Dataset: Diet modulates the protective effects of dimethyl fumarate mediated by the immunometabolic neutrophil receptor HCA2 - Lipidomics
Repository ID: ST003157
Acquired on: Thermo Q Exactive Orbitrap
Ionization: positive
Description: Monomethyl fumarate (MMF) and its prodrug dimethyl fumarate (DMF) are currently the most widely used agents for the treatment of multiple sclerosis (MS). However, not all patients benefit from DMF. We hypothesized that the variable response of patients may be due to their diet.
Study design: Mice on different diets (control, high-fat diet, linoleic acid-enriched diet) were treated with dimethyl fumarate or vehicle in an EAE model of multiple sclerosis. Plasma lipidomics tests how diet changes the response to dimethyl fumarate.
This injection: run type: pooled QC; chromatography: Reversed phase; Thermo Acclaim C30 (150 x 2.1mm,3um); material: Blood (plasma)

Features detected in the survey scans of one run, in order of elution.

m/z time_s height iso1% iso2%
768.8310 187 5.1e5 - -
496.3753 190 4.5e6 - -
825.8533 190 2.5e6 140 -
1064.6675 190 1.8e6 - -
796.5033 190 1.7e6 32 -
600.4654 190 1.7e6 - -
1030.6788 190 1.7e6 - -
556.4386 190 1.6e6 - -
849.5295 190 1.1e6 - -
313.2714 190 9.0e5 - -
678.9310 190 8.7e5 115 -
615.4021 190 6.5e5 - -
835.8594 190 5.9e5 - -
872.2267 190 4.7e5 - -
572.3676 193 3.3e6 45 -
781.8274 193 1.3e6 95 -
857.2179 193 1.0e6 - -
1107.6502 193 6.8e5 - -
805.8370 193 5.7e5 100 -
893.8905 193 5.3e5 - -
834.8538 193 5.3e5 - -
1049.7329 196 2.3e6 - -
454.2900 196 1.7e6 - -
1071.7179 196 1.4e6 - -
512.2953 196 1.4e6 - -
339.2871 196 8.8e5 - -
1090.6890 196 8.4e5 107 -
527.3837 196 7.6e5 - -
492.3051 199 4.2e6 24 -
560.3080 199 2.2e6 - -
747.8163 199 1.9e6 36 -
567.3520 199 1.7e6 - -
796.8371 199 1.6e6 48 -
550.3723 199 1.6e6 - -
1133.6665 199 1.4e6 - -
424.3607 199 1.3e6 - -
889.3351 199 1.0e6 - -
1047.1695 199 9.2e5 - -
346.3309 199 9.1e5 - -
752.8111 199 8.3e5 - -
